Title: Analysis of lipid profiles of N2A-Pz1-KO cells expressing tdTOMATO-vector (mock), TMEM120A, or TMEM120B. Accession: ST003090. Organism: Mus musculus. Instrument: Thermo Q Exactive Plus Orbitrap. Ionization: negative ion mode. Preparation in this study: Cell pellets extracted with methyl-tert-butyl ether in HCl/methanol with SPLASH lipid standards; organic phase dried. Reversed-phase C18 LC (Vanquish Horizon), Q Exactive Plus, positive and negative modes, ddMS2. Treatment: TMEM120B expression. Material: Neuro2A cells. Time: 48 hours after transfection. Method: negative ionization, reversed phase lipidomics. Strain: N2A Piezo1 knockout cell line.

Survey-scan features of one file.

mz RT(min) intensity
480.3539 11.69 1.3e5
220.9906 11.69 9.4e4
426.2884 11.69 8.9e4
1057.5436 11.69 8.0e4
422.2467 11.69 6.4e4
390.2264 11.69 6.2e4
366.2258 11.69 3.7e5
613.5203 11.69 2.0e5
463.3638 11.69 1.4e5
461.2285 11.69 9.2e4
385.2357 11.69 6.8e4
712.3792 11.69 6.4e4
457.3705 11.69 6.2e4
228.2049 11.69 4.9e4
474.3620 11.70 2.0e5
496.4366 11.70 7.3e4
486.8974 11.70 5.5e4
765.4730 11.70 4.8e4
630.3752 11.71 2.4e5
436.2922 11.71 1.8e5
609.2611 11.71 1.6e5
831.4970 11.71 1.3e5
433.0449 11.71 7.5e4
415.3061 11.71 5.9e4
810.5519 11.72 1.9e5
201.0255 11.72 1.5e5
539.3948 11.72 1.2e5
367.2407 11.72 1.2e5
353.3057 11.72 1.1e5
717.5061 11.72 6.8e4
487.4115 11.72 6.2e4
217.0030 11.73 3.2e5
635.5021 11.73 1.3e5
373.2748 11.73 8.6e4
431.0478 11.74 2.4e5
427.0537 11.74 1.9e5
498.9695 11.74 1.1e5
666.4710 11.74 7.7e4
432.3443 11.74 7.4e4
427.3216 11.74 6.3e4
901.5236 11.74 5.7e4
609.9019 11.74 5.2e4
227.0540 11.75 3.1e5
239.0597 11.75 1.1e5
595.3977 11.75 8.2e4
455.3161 11.75 6.7e4
252.0016 11.75 5.7e4
443.2473 11.75 1.3e5
430.0540 11.75 8.6e4
386.3274 11.75 7.8e4
610.3996 11.75 7.5e4
454.3200 11.75 5.4e4
403.2641 11.76 1.9e5
495.2702 11.76 1.1e5
837.2813 11.76 1.1e5
427.2519 11.76 9.7e4
393.2819 11.76 7.2e4
384.3230 11.76 6.4e4
580.3619 11.76 6.1e4
653.5717 11.76 5.2e4
305.0488 11.76 5.1e4
355.2852 11.77 1.0e5
441.3697 11.77 5.2e4
1016.7567 11.77 5.1e4
385.3433 11.78 6.0e4
899.5082 11.78 5.1e4
958.5289 11.79 7.6e4
496.2734 11.79 5.0e4
218.0317 11.80 3.6e5
330.2695 11.81 8.0e4
780.5053 11.81 5.6e4
376.2763 11.81 5.2e4
573.4864 11.81 4.8e4
796.5270 11.81 1.6e5
420.2419 11.81 7.6e4
299.0060 11.81 7.5e4
876.5252 11.82 1.9e5
469.3534 11.82 9.2e4
481.2546 11.82 5.3e4
375.2731 11.83 2.2e5
291.0073 11.83 1.2e5
271.2556 11.83 8.8e4
365.2364 11.84 1.5e5
691.4569 11.84 4.8e4
433.2547 11.86 1.3e5
465.4311 11.86 6.5e4
583.2450 11.86 6.2e4
323.2202 11.86 5.0e4
352.2549 11.87 1.1e5
374.2766 11.88 1.2e5
805.4892 11.88 6.6e4
209.0044 11.88 5.0e4
791.4890 11.88 1.0e5
611.5024 11.88 5.5e4
714.8982 11.88 5.4e4
515.2576 11.89 4.8e4
841.5044 11.90 4.8e4
369.3009 11.91 9.0e4
589.5201 11.91 6.9e4
720.4445 11.91 5.2e4
413.2955 11.92 1.2e5
392.2418 11.92 1.0e5
371.2774 11.92 1.0e5
553.2730 11.92 8.9e4
403.2521 11.93 3.3e5
927.5393 11.93 8.3e4
429.3010 11.93 5.0e4
451.2829 11.94 1.1e5
902.5412 11.94 9.9e4
224.0234 11.94 7.5e4
635.2766 11.94 5.3e4
615.5360 11.94 4.7e4
471.2703 11.94 2.8e5
591.4030 11.94 9.2e4
306.0265 11.94 8.5e4
365.2228 11.94 7.2e4
693.4725 11.94 6.4e4
375.2516 11.94 5.5e4
638.4403 11.95 3.0e5
343.2408 11.95 9.6e4
717.4722 11.95 8.0e4
521.3609 11.95 7.7e4
447.2591 11.95 6.0e4
368.2852 11.96 1.1e5
370.2853 11.96 9.1e4
411.2961 11.96 7.7e4
404.2559 11.97 6.8e4
836.2693 11.97 5.8e4
865.5055 11.98 1.2e5
400.2924 11.98 9.4e4
459.2705 11.98 5.9e4
217.0030 11.99 3.0e5
708.4833 12.00 1.5e5
475.3640 12.01 1.8e5
403.3429 12.01 2.0e5
536.3718 12.01 1.6e5
450.3243 12.01 9.7e4
373.0104 12.01 8.1e4
746.4598 12.01 7.3e4
850.5851 12.01 5.5e4
379.2984 12.01 5.1e4
377.2672 12.02 2.3e5
226.0577 12.02 1.9e5
449.0417 12.02 9.7e4
423.3054 12.02 7.4e4
709.4868 12.02 6.6e4
297.2712 12.02 5.0e4
285.0355 12.03 2.5e5
401.2888 12.03 1.4e5
808.5731 12.03 5.4e4
404.3462 12.04 6.5e4
817.5044 12.04 6.5e4
439.2830 12.04 5.3e4
204.0359 12.07 1.2e5
822.5521 12.07 6.4e4
387.0261 12.08 3.2e5
834.5882 12.08 1.7e5
718.4664 12.10 5.0e4
469.0292 12.11 1.2e5
227.0541 12.12 3.9e5
217.0030 12.12 2.9e5
206.0071 12.12 1.2e5
265.0483 12.12 9.2e4
367.0385 12.13 1.6e5
856.5099 12.13 6.4e4
838.5851 12.13 5.3e4
362.9816 12.13 5.2e4
795.5053 12.14 1.3e5
743.4875 12.14 8.8e4
620.4143 12.14 6.5e4
855.5064 12.15 1.4e5
439.3043 12.15 1.0e5
591.2888 12.15 6.9e4
456.3356 12.15 5.6e4
438.3079 12.15 5.2e4
780.5425 12.16 3.8e5
563.3913 12.16 2.0e5
429.3200 12.16 8.0e4
343.2197 12.17 1.0e5
607.4212 12.17 9.2e4
828.5104 12.17 8.1e4
591.5354 12.17 6.5e4
431.3364 12.18 3.9e5
443.0664 12.18 2.3e5
509.2861 12.18 1.7e5
821.5208 12.18 1.1e5
422.2627 12.18 9.8e4
901.5252 12.18 7.0e4
977.7796 12.19 2.6e5
831.5048 12.19 1.2e5
382.2447 12.19 1.2e5
835.5916 12.19 1.2e5
213.1860 12.19 1.2e5
587.5018 12.19 1.2e5
433.2546 12.19 1.1e5
426.8768 12.19 1.1e5
403.3044 12.20 3.8e5
347.2878 12.20 2.4e5
322.2411 12.20 1.4e5
330.2729 12.20 1.4e5
477.0274 12.20 1.4e5
910.5412 12.20 1.3e5
479.0246 12.20 1.3e5
250.1450 12.20 1.3e5
809.5089 12.20 1.2e5
475.0304 12.20 1.1e5
561.4869 12.20 1.1e5
429.3375 12.20 9.3e4
261.0416 12.20 3.1e5
387.2961 12.20 2.9e5
288.0304 12.20 1.9e5
835.2638 12.20 1.7e5
611.2769 12.20 1.5e5
457.3323 12.20 1.4e5
734.4991 12.20 1.3e5
470.2545 12.20 1.2e5
459.2923 12.21 2.5e5
833.2931 12.21 2.2e5
235.0225 12.21 1.2e5
895.7751 12.22 3.7e5
519.3482 12.22 2.1e5
793.5053 12.22 2.1e5
402.3079 12.22 1.8e5
441.0693 12.22 1.4e5
260.0454 12.22 1.4e5
233.1546 12.22 1.2e5
387.3287 12.23 3.6e5
423.2259 12.23 3.0e5
445.3535 12.23 2.7e5
450.2450 12.23 2.0e5
266.1512 12.23 1.9e5
346.2806 12.23 1.8e5
566.5239 12.23 1.8e5
437.2748 12.23 1.7e5
239.1288 12.23 1.7e5
282.9613 12.23 1.6e5
460.2917 12.24 3.2e5
219.0302 12.24 3.1e5
348.2806 12.24 2.3e5
978.7825 12.24 2.1e5
415.2829 12.24 1.8e5
934.2998 12.24 1.7e5
306.0452 12.24 1.4e5
404.3078 12.24 1.1e5
321.2798 12.25 3.8e5
693.4734 12.25 2.4e5
882.5251 12.25 2.3e5
795.5208 12.25 2.3e5
827.5079 12.25 2.0e5
512.2446 12.25 1.8e5
391.2942 12.25 1.3e5
428.2865 12.26 1.8e5
794.5076 12.26 1.3e5
608.3933 12.26 1.3e5
565.5204 12.26 3.5e5
1056.5416 12.26 2.3e5
530.2766 12.26 2.3e5
347.2877 12.26 2.0e5
781.5456 12.26 1.6e5
381.2579 12.26 1.3e5
460.3302 12.26 1.3e5
669.5843 12.26 1.2e5
283.3152 12.27 3.4e5
909.5383 12.27 3.0e5
461.2877 12.27 2.8e5
609.5839 12.27 1.6e5
369.2450 12.27 9.2e4
221.0231 12.28 3.1e5
343.2197 12.28 1.2e5
435.3147 12.28 1.1e5
431.0477 12.28 1.1e5
220.9906 12.28 9.0e4
341.2227 12.29 3.7e5
220.0267 12.29 3.4e5
343.2660 12.29 1.6e5
216.0383 12.29 1.4e5
361.2766 12.30 3.5e5
381.2486 12.30 2.6e5
915.6027 12.30 1.6e5
463.2441 12.30 1.4e5
426.8763 12.30 1.3e5
233.1546 12.30 8.7e4
347.2879 12.31 2.4e5
445.3341 12.31 2.3e5
303.2330 12.31 1.8e5
283.1324 12.31 1.5e5
283.2139 12.32 2.4e5
458.2958 12.32 2.2e5
430.3395 12.32 1.9e5
796.5239 12.32 1.2e5
283.3966 12.32 9.5e4
387.2730 12.32 1.4e5
427.0537 12.32 1.2e5
477.3795 12.32 1.1e5
471.3688 12.33 2.1e5
509.2857 12.33 1.9e5
465.3069 12.33 1.9e5
616.5369 12.34 2.4e5
754.4665 12.35 1.7e5
901.5246 12.35 1.6e5
806.5569 12.35 1.4e5
482.7562 12.35 1.4e5
479.0244 12.35 1.4e5
393.2893 12.35 1.2e5
773.5267 12.35 1.2e5
482.2543 12.35 1.2e5
481.0210 12.35 7.3e4
915.5239 12.36 3.0e5
419.2833 12.36 1.4e5
449.2755 12.36 1.3e5
255.1601 12.36 8.0e4
229.9694 12.36 7.3e4
428.3235 12.36 6.4e4
697.5376 12.37 2.6e5
345.2564 12.37 2.4e5
355.3215 12.37 1.7e5
734.4890 12.37 1.1e5
801.4919 12.37 1.0e5
309.4512 12.37 7.7e4
624.4611 12.37 6.8e4
808.5363 12.37 6.2e4
359.2954 12.38 3.7e5
369.3007 12.38 2.2e5
331.2642 12.38 1.5e5
620.5705 12.38 1.2e5
347.2879 12.38 1.1e5
351.2207 12.38 1.1e5
744.6024 12.38 9.9e4
297.2434 12.38 9.5e4
270.2521 12.38 7.7e4
854.5281 12.38 6.0e4
204.0359 12.39 1.4e5
808.2446 12.39 8.3e4
755.4700 12.39 7.8e4
457.3512 12.39 6.9e4
239.0597 12.39 5.4e4
939.5235 12.39 2.7e5
933.5367 12.39 1.9e5
932.2833 12.39 1.6e5
641.5490 12.39 1.3e5
779.5420 12.39 1.3e5
698.5411 12.39 1.3e5
495.3033 12.39 9.9e4
597.5633 12.39 9.0e4
769.6163 12.39 8.3e4
338.2392 12.39 8.3e4
224.0234 12.39 7.7e4
216.0383 12.39 7.6e4
733.5020 12.39 7.2e4
915.6017 12.39 6.6e4
239.0338 12.39 6.5e4
473.2860 12.40 3.8e5
370.3007 12.40 3.7e5
721.5044 12.40 2.9e5
743.5993 12.40 1.7e5
367.2384 12.40 1.3e5
611.2768 12.40 8.5e4
372.3166 12.40 7.8e4
252.0016 12.40 7.3e4
478.2936 12.40 5.5e4
205.0868 12.40 4.9e4
520.3510 12.41 2.0e5
283.4179 12.41 1.8e5
833.0420 12.41 1.4e5
555.2891 12.41 1.1e5
841.5263 12.41 1.1e5
431.3167 12.41 1.0e5
775.5628 12.41 1.0e5
355.2853 12.41 9.7e4
369.2451 12.41 7.6e4
298.1563 12.41 5.9e4
449.2414 12.41 5.9e4
280.9787 12.41 5.8e4
636.3886 12.41 5.1e4
591.2891 12.41 5.1e4
619.5673 12.42 2.2e5
720.9162 12.42 1.8e5
413.3117 12.42 1.0e5
394.2572 12.42 1.0e5
459.2918 12.42 5.8e4
453.2984 12.43 1.3e5
827.5071 12.43 1.2e5
809.5079 12.43 8.6e4
471.2623 12.43 7.6e4
288.2925 12.43 5.9e4
221.0466 12.43 5.0e4
580.2891 12.43 4.8e4
415.3111 12.44 2.0e5
309.4543 12.44 7.3e4
347.2885 12.44 7.2e4
416.0220 12.44 6.0e4
347.1507 12.44 5.5e4
406.2711 12.45 1.7e5
232.9754 12.45 9.3e4
367.0385 12.45 8.9e4
373.3130 12.45 2.9e5
759.5207 12.45 1.9e5
793.5255 12.45 1.1e5
461.3335 12.45 1.1e5
608.3200 12.45 7.8e4
